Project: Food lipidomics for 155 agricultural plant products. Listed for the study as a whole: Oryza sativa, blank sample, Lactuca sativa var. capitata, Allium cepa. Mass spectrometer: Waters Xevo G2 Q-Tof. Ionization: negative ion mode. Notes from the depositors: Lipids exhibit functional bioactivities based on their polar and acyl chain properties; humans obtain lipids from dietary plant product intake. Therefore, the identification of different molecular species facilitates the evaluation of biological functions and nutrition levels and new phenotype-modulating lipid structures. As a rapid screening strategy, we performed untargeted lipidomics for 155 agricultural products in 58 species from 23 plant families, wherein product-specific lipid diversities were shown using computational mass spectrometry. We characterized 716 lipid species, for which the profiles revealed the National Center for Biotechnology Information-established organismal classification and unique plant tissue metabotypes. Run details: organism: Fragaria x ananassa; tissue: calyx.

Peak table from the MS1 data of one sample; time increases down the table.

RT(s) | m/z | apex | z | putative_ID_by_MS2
57 | 997.668 | 1.6e3 | - |
57 | 477.071 | 9.0e2 | - |
58 | 533.347 | 3.2e3 | 1 |
60 | 975.690 | 1.5e4 | 1 | C60H95O10-
60 | 1517.954 | 9.5e2 | - |
60 | 297.154 | 7.9e2 | - |
60 | 473.363 | 7.6e2 | - |
60 | 1519.959 | 7.1e2 | 1 |
61 | 998.670 | 8.7e2 | 1 |
62 | 523.318 | 1.5e3 | - |
62 | 297.151 | 8.6e2 | 1 |
64 | 176.843 | 1.9e3 | - |
68 | 973.671 | 8.6e2 | - |
69 | 971.658 | 2.4e3 | - |
69 | 485.327 | 4.1e4 | 1 | C30H45O5-
70 | 309.172 | 9.2e2 | - |
71 | 344.128 | 1.5e3 | - |
71 | 531.332 | 1.1e3 | 1 |
71 | 972.663 | 1.6e3 | - |
74 | 646.168 | 7.2e2 | - |
76 | 503.338 | 8.6e2 | - |
77 | 488.347 | 2.1e3 | - |
78 | 721.361 | 1.1e3 | - |
78 | 311.167 | 1.9e3 | 1 |
80 | 180.840 | 1.3e3 | - |
84 | 483.311 | 8.5e2 | - |
85 | 663.391 | 5.1e3 | 1 |
87 | 471.347 | 1.1e4 | 1 | C30H47O4-
87 | 472.348 | 3.7e3 | - |
88 | 293.178 | 1.3e3 | - |
89 | 633.378 | 8.1e3 | 1 | C39H53O7-
90 | 191.015 | 7.2e2 | - |
92 | 559.314 | 1.8e3 | 1 |
93 | 325.184 | 3.2e3 | 1 |
95 | 485.326 | 2.3e3 | 1 |
97 | 632.186 | 7.8e2 | 1 |
97 | 109.039 | 7.5e2 | - |
98 | 587.392 | 1.2e3 | 1 |
101 | 319.228 | 2.6e3 | - |
104 | 471.348 | 1.1e5 | 1 | C30H47O4-
104 | 943.701 | 2.1e4 | 1 |
104 | 517.353 | 4.6e3 | 1 |
104 | 966.681 | 1.6e3 | - |
104 | 1473.976 | 9.4e2 | 1 |
105 | 1469.972 | 1.4e3 | 1 |
106 | 965.682 | 2.5e3 | 1 |
106 | 613.228 | 9.1e2 | - |
106 | 567.331 | 7.9e2 | - |
107 | 339.199 | 3.4e3 | - |
109 | 485.282 | 2.1e4 | 1 |
111 | 467.021 | 1.9e3 | 1 |
111 | 487.029 | 1.0e4 | 1 |
113 | 469.022 | 7.2e2 | 1 |
113 | 613.234 | 8.8e2 | - |
117 | 176.842 | 1.3e3 | - |
119 | 885.486 | 8.8e2 | - |
121 | 469.332 | 4.9e3 | - |
121 | 470.335 | 1.7e3 | 1 |
128 | 219.843 | 7.7e2 | - |
131 | 610.372 | 1.0e4 | 1 |
131 | 513.358 | 9.4e3 | 1 |
131 | 550.352 | 1.5e3 | - |
131 | 673.248 | 7.5e2 | - |
135 | 723.433 | 5.7e3 | 1 |
135 | 180.837 | 7.8e2 | - |
135 | 197.810 | 7.3e2 | - |
138 | 610.380 | 1.1e3 | - |
139 | 591.259 | 3.6e3 | 1 |
139 | 158.973 | 7.5e2 | - |
140 | 180.840 | 9.2e2 | - |
140 | 1183.528 | 8.0e2 | - |
141 | 770.447 | 2.0e3 | - |
141 | 1126.577 | 9.2e2 | 1 |
141 | 743.419 | 8.3e2 | 1 |
141 | 437.270 | 7.4e2 | - |
141 | 455.353 | 4.9e4 | 1 | C30H47O3-
141 | 911.716 | 2.9e3 | 1 |
141 | 1048.632 | 1.3e3 | 1 |
141 | 1126.589 | 1.1e3 | 1 |
141 | 447.300 | 8.9e2 | - |
142 | 501.359 | 2.1e3 | - |
142 | 933.695 | 2.0e3 | 1 |
143 | 277.215 | 1.6e4 | 1 |
143 | 473.362 | 3.4e3 | - |
146 | 782.460 | 1.2e3 | - |
146 | 645.414 | 1.1e3 | 1 |
148 | 636.422 | 8.8e2 | - |
149 | 636.430 | 1.0e3 | - |
150 | 109.039 | 9.4e2 | - |
152 | 180.842 | 8.2e2 | - |
152 | 652.421 | 7.4e2 | 1 |
153 | 1128.609 | 1.1e3 | 1 |
153 | 1128.598 | 1.2e3 | 1 |
153 | 1104.601 | 1.1e3 | 1 |
154 | 471.351 | 1.7e3 | - |
154 | 158.974 | 7.0e2 | - |
154 | 1104.612 | 1.1e3 | 1 |
156 | 634.408 | 8.2e2 | - |
156 | 301.218 | 2.5e3 | 1 |
157 | 617.380 | 7.3e2 | - |
158 | 784.478 | 1.3e3 | 1 |
160 | 180.839 | 8.6e2 | - |
160 | 279.233 | 1.5e3 | - |
160 | 1105.610 | 9.3e2 | - |
163 | 998.580 | 7.0e2 | - |
163 | 967.565 | 8.7e2 | - |
164 | 997.578 | 8.1e2 | - |
164 | 968.568 | 7.0e2 | 1 |
166 | 517.339 | 1.9e3 | 1 |
167 | 180.839 | 8.8e2 | - |
167 | 760.474 | 2.0e3 | - |
167 | 176.845 | 8.1e2 | - |
168 | 761.482 | 9.4e2 | 1 |
169 | 475.329 | 1.2e3 | - |
169 | 158.975 | 9.7e2 | - |
174 | 369.300 | 8.1e2 | - |
174 | 840.550 | 7.0e2 | - |
174 | 255.233 | 4.3e3 | 1 |
174 | 355.162 | 8.5e2 | - |
175 | 856.535 | 2.1e3 | 1 |
175 | 840.537 | 9.0e2 | - |
177 | 841.497 | 7.6e2 | 1 |
177 | 774.501 | 8.0e2 | - |
177 | 851.515 | 2.0e3 | - |
178 | 868.504 | 8.4e2 | 1 |
178 | 825.491 | 1.0e3 | 1 |
178 | 789.517 | 8.1e2 | 1 |
178 | 805.506 | 1.2e3 | 1 |
178 | 835.520 | 2.4e3 | 1 |
178 | 852.516 | 1.9e3 | 1 |
179 | 281.247 | 1.3e3 | - |
179 | 497.363 | 9.5e2 | 1 |
185 | 858.549 | 1.9e3 | - |
186 | 859.549 | 1.2e3 | - |
187 | 546.371 | 1.0e3 | - |
188 | 545.370 | 3.4e3 | - |
188 | 734.476 | 5.4e3 | 1 |
189 | 158.975 | 9.0e2 | - |
190 | 717.440 | 1.2e3 | - |
190 | 619.423 | 6.3e3 | 1 |
191 | 609.392 | 1.3e3 | - |
192 | 176.845 | 1.1e3 | - |
193 | 837.480 | 2.8e4 | 1 |
194 | 853.486 | 6.1e3 | 1 |
194 | 834.546 | 1.9e3 | 1 |
196 | 953.548 | 4.1e3 | 1 |
196 | 970.542 | 1.0e3 | 1 |
196 | 607.422 | 2.1e3 | 1 |
197 | 619.421 | 1.1e3 | - |
198 | 325.347 | 1.3e3 | - |
198 | 840.540 | 7.2e2 | - |
199 | 736.491 | 7.7e3 | 1 | C41H72NO8P [M-H]-
200 | 765.468 | 3.8e3 | 1 |
200 | 383.189 | 7.5e2 | 1 |
201 | 283.264 | 5.9e3 | 1 |
201 | 178.842 | 1.7e3 | - |
201 | 176.843 | 1.1e3 | - |
201 | 180.838 | 8.1e2 | - |
201 | 824.546 | 1.2e3 | - |
202 | 100.933 | 1.1e3 | - |
203 | 839.497 | 8.6e3 | 1 |
203 | 967.566 | 1.5e3 | - |
203 | 638.426 | 1.2e3 | - |
204 | 621.436 | 4.0e4 | 1 |
204 | 817.485 | 8.1e2 | - |
205 | 855.500 | 5.3e3 | 1 |
205 | 611.409 | 4.9e3 | 1 |
205 | 635.452 | 1.4e3 | - |
205 | 487.381 | 7.2e2 | - |
205 | 614.402 | 8.2e2 | - |
207 | 573.401 | 1.1e4 | 1 |
207 | 955.561 | 2.2e3 | - |
208 | 178.841 | 1.7e3 | - |
208 | 563.370 | 1.4e3 | 1 |
208 | 590.386 | 8.0e2 | - |
209 | 738.506 | 3.8e3 | 1 |
210 | 815.496 | 6.8e4 | - |
210 | 791.492 | 9.9e3 | 1 |
210 | 999.573 | 3.5e3 | - |
210 | 808.477 | 1.6e3 | - |
212 | 981.576 | 1.3e5 | 1 |
212 | 831.501 | 3.1e4 | 1 | PI 34:3, C43H77O13P [M-H]-
212 | 935.570 | 1.4e4 | 1 |
212 | 995.592 | 4.5e3 | - |
212 | 839.435 | 8.2e2 | - |
214 | 741.469 | 4.4e4 | 1 |
216 | 822.525 | 4.2e4 | 1 | PC 36:6, C44H76NO8P [M+HCOO]-
216 | 355.321 | 5.9e3 | 1 |
216 | 762.510 | 1.3e3 | - |
216 | 1521.006 | 1.3e3 | 1 |
216 | 763.504 | 7.9e2 | - |
217 | 734.473 | 2.7e4 | 1 | PE 36:6, C41H70NO8P [M-H]-
219 | 743.484 | 7.0e4 | 1 | C40H72O10P-
219 | 1487.968 | 6.3e3 | 1 |
219 | 1490.981 | 1.5e3 | - |
219 | 843.411 | 1.2e3 | 1 |
219 | 806.507 | 9.7e2 | - |
220 | 707.468 | 9.0e2 | - |
221 | 817.508 | 6.2e3 | 1 |
223 | 833.516 | 2.8e4 | - | PI 34:2, C43H79O13P [M-H]-
